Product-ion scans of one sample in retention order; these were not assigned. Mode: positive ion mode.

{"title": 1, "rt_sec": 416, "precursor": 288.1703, "peaks": [[240.2679,9.9],[241.2667,3.7],[250.2517,3.7],[251.2331,3.1],[256.2637,30.9],[257.2657,6.6],[268.2630,24.1],[269.2655,6.9],[286.2716,100.0]]}

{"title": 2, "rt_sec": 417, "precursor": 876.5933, "peaks": [[161.1305,6.4],[299.2556,33.7],[300.2617,9.5],[337.2563,12.6],[355.2603,7.2],[383.2934,36.7],[384.2997,7.0],[401.3042,43.3],[402.3026,12.1],[419.3138,47.9],[420.3203,10.7],[437.1840,7.6],[440.2771,100.0],[441.2794,18.4]]}

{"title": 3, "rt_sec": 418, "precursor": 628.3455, "peaks": [[126.0217,10.4],[152.0697,10.9],[188.0901,18.5],[300.2869,11.6],[317.1804,9.0],[325.2711,92.0],[326.2842,10.7],[526.2914,12.1],[544.3063,31.0],[545.3038,13.1],[592.3160,24.7],[610.3298,31.2],[626.3931,9.0],[628.3456,100.0]]}

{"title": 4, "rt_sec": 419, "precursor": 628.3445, "peaks": [[122.0577,17.5],[143.0825,6.5],[188.0890,28.1],[325.2719,75.5],[326.2747,11.5],[526.2953,15.6],[544.3038,22.7],[545.3104,10.0],[556.3173,7.1],[592.3241,19.5],[610.3412,23.3],[611.3431,6.6],[626.3230,7.3],[628.3434,100.0]]}

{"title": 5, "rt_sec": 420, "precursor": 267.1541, "peaks": [[86.0974,6.3],[151.1087,6.6],[159.1134,10.4],[163.1109,9.9],[164.0810,7.4],[188.9303,8.5],[195.9473,8.8],[206.1876,6.3],[208.9348,6.8],[215.1408,11.8],[220.1170,13.4],[255.1218,9.6],[255.1519,10.1],[267.1569,100.0]]}

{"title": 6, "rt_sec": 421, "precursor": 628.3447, "peaks": [[122.0609,14.2],[140.0686,15.2],[188.0907,26.4],[221.1546,13.7],[325.2744,100.0],[326.2739,35.4],[544.3076,45.0],[575.3185,17.6],[592.3192,24.5],[610.3388,29.7],[625.3873,15.2],[626.2930,13.7],[626.3561,18.6],[628.3484,69.0]]}

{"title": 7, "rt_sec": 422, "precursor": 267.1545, "peaks": [[93.0708,10.8],[138.0760,10.4],[139.1528,11.2],[198.0198,11.2],[201.0809,14.2],[208.0997,15.8],[215.1169,10.8],[238.1503,12.3],[252.0607,14.6],[252.2566,11.2],[256.1445,11.2],[265.1501,11.9],[265.2559,11.2],[267.1583,100.0]]}

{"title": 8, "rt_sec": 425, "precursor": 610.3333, "peaks": [[158.0809,44.5],[176.0901,34.4],[294.0739,19.1],[325.2701,15.1],[337.2722,85.6],[338.2778,25.4],[538.2956,16.6],[556.3011,63.4],[557.2922,12.9],[574.3035,19.6],[607.3681,20.9],[607.4536,12.7],[608.3821,19.6],[610.3345,100.0]]}

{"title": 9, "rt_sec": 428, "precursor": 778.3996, "peaks": [[122.0594,14.6],[152.0686,21.9],[188.0908,43.8],[206.1005,13.3],[220.0333,8.6],[307.2570,8.7],[364.0768,57.8],[365.0847,10.3],[391.2411,8.5],[394.0855,8.2],[412.0956,10.9],[694.3511,12.1],[760.3926,11.3],[778.3951,100.0]]}

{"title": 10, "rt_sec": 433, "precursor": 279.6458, "peaks": [[104.1068,65.3],[107.0855,38.9],[131.0045,55.8],[136.9287,54.7],[149.0259,62.1],[154.9418,48.4],[162.9448,60.0],[184.0704,100.0],[217.9794,50.5],[227.0398,40.0],[228.1439,43.2],[232.1131,56.8],[240.0958,47.4],[268.1317,52.6]]}

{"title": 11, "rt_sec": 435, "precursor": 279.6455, "peaks": [[79.0551,52.2],[104.1083,100.0],[112.9886,47.8],[113.0615,49.2],[136.9293,92.5],[150.0381,50.7],[161.1290,53.7],[184.0712,88.0],[205.0441,55.2],[225.0370,53.7],[228.9754,55.2],[240.1125,55.2],[253.0959,52.2],[258.0393,58.2]]}

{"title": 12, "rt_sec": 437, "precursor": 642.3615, "peaks": [[220.0392,12.0],[304.0734,7.4],[313.2761,15.6],[314.2791,6.6],[339.2896,100.0],[340.2978,19.8],[341.2878,7.0],[558.3179,7.9],[606.3391,6.8],[624.3558,8.4],[625.3515,6.9],[639.3357,15.4],[640.3323,9.2],[642.3608,66.7]]}

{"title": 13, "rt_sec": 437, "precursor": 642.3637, "peaks": [[111.1180,4.6],[155.0097,4.6],[220.0380,15.3],[304.0769,10.6],[313.2716,10.9],[339.2885,100.0],[340.2921,20.0],[606.3353,7.4],[606.3629,6.4],[624.3419,8.8],[639.3225,10.1],[639.4015,4.8],[640.4245,4.9],[642.3638,53.6]]}

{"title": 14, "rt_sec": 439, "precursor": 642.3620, "peaks": [[121.0978,9.5],[286.0655,15.2],[304.0781,13.2],[313.2718,10.8],[339.2355,6.9],[339.2864,100.0],[340.2920,28.9],[591.3110,6.5],[624.3548,7.4],[639.3217,12.9],[639.4133,8.0],[640.3333,10.1],[640.4478,6.9],[642.3648,65.8]]}

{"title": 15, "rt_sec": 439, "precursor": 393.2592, "peaks": [[155.1449,4.8],[176.1272,5.0],[189.1558,5.0],[207.2534,6.1],[222.1905,5.0],[307.2762,5.1],[309.2754,7.1],[320.1543,7.0],[332.2015,5.3],[375.2827,5.8],[383.7776,5.4],[391.2018,8.4],[391.2443,87.6],[393.2598,100.0]]}

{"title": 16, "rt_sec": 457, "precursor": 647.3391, "peaks": [[126.0223,8.5],[173.0196,10.7],[207.0043,39.2],[225.0131,14.6],[243.0276,12.0],[281.0462,11.8],[313.2666,7.1],[317.0605,100.0],[318.0644,22.4],[451.2318,7.1],[629.3272,15.2],[630.3278,9.6],[645.3831,8.2],[645.4505,7.0]]}

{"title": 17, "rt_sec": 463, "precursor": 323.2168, "peaks": [[125.0897,8.0],[147.1168,11.5],[225.1121,9.3],[261.2241,11.1],[265.1129,9.1],[275.2367,8.7],[277.2729,9.3],[279.2295,11.9],[295.3132,9.8],[303.2333,11.9],[305.2898,10.0],[321.2495,12.1],[321.2854,9.5],[323.2185,100.0]]}

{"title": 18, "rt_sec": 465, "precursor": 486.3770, "peaks": [[85.0296,3.4],[104.1074,6.1],[155.0097,5.1],[173.0229,3.3],[184.0730,4.2],[313.2711,100.0],[314.2769,20.6],[315.2517,4.2],[393.2388,3.7],[449.2637,10.9],[467.2715,6.3],[483.3657,13.2],[484.3629,6.5],[486.3779,45.7]]}

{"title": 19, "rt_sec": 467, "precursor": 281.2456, "peaks": [[81.0732,64.4],[86.0959,51.0],[97.1007,62.5],[110.1063,57.7],[111.1161,100.0],[118.9202,60.6],[154.9387,68.3],[165.1232,46.1],[210.9647,67.3],[228.9758,62.5],[245.2274,47.1],[263.2357,81.7],[270.1649,57.7],[271.1278,49.0]]}

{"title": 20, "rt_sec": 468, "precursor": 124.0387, "peaks": [[83.0607,3.9],[124.0396,100.0]]}

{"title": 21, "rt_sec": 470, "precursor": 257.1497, "peaks": [[121.0996,5.5],[133.1003,5.3],[149.0056,7.2],[164.9958,3.9],[172.9539,5.7],[175.0820,5.5],[190.9618,2.6],[223.0394,5.3],[223.0892,5.7],[229.1534,4.4],[245.1519,4.6],[250.1121,3.3],[257.1516,100.0]]}

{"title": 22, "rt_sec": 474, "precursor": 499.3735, "peaks": [[130.0744,4.2],[131.0833,7.4],[139.1111,3.6],[145.1028,3.2],[184.0696,7.7],[304.1630,3.6],[313.2749,6.8],[321.1594,3.1],[457.2585,3.8],[461.3099,4.2],[470.2545,3.4],[496.3377,5.8],[497.3225,42.3],[499.3758,100.0]]}

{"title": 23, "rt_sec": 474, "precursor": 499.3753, "peaks": [[106.0714,3.3],[145.0997,2.8],[158.1020,3.4],[184.0704,4.9],[313.2607,4.1],[319.2601,3.9],[347.2577,4.0],[433.8124,3.4],[453.2643,3.4],[484.3201,3.5],[496.3452,10.6],[497.3271,38.8],[497.7497,3.5],[499.3737,100.0]]}

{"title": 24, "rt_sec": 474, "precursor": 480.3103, "peaks": [[104.1071,47.8],[124.9987,18.6],[165.0889,32.7],[181.0219,11.5],[184.0718,54.4],[313.2752,26.2],[317.2428,28.2],[339.2878,48.0],[343.1093,11.0],[443.3501,20.9],[460.2465,12.9],[462.2961,12.9],[477.3221,31.9],[480.3105,100.0]]}

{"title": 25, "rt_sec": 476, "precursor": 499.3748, "peaks": [[84.0784,3.1],[109.1020,3.6],[123.1144,3.1],[184.0743,5.6],[265.1803,3.2],[334.2406,3.2],[335.3052,3.2],[369.2491,3.3],[483.3436,3.5],[496.3512,5.8],[496.4132,3.3],[497.3213,22.4],[497.3597,26.6],[499.3767,100.0]]}

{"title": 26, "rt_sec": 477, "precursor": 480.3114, "peaks": [[81.0714,38.2],[86.0977,51.4],[104.1057,65.3],[165.0897,34.7],[184.0723,70.1],[199.1058,34.7],[231.1373,38.2],[240.1565,35.4],[313.2615,35.4],[317.2448,86.8],[339.2849,81.2],[425.3428,100.0],[462.3270,37.5],[478.2968,44.4]]}

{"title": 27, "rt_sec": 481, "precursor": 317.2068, "peaks": [[127.0249,3.3],[145.1036,3.0],[193.1609,3.6],[199.1097,3.1],[209.1306,3.4],[229.1129,3.6],[235.2062,3.1],[241.1051,3.0],[259.2420,3.2],[273.1626,3.2],[286.1778,3.0],[311.1968,3.1],[315.3027,4.8],[317.2056,100.0]]}

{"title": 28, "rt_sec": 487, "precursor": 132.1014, "peaks": [[86.0956,100.0],[105.1451,9.2],[120.0306,7.3],[132.1036,85.5]]}

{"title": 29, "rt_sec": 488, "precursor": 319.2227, "peaks": [[85.1023,4.1],[135.0816,3.6],[148.1203,3.8],[151.0983,4.3],[161.1060,4.4],[248.1628,5.8],[259.1278,4.3],[261.0628,3.2],[268.7515,4.8],[277.1912,3.9],[293.1438,3.2],[293.1916,4.1],[317.2021,21.5],[319.2225,100.0]]}

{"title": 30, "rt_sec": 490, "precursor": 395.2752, "peaks": [[81.0717,3.7],[106.0632,4.1],[155.0125,4.9],[175.0554,4.3],[189.0469,4.7],[200.1195,4.3],[218.1275,3.7],[257.2252,3.7],[265.1939,4.3],[293.3006,4.3],[393.2091,6.8],[393.2542,16.4],[393.3480,27.2],[395.2758,100.0]]}

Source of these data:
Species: Mus musculus
MS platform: maXis
Preparation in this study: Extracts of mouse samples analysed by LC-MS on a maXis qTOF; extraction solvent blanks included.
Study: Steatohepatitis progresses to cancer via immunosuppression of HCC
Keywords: HCC, NAFLD, NASH
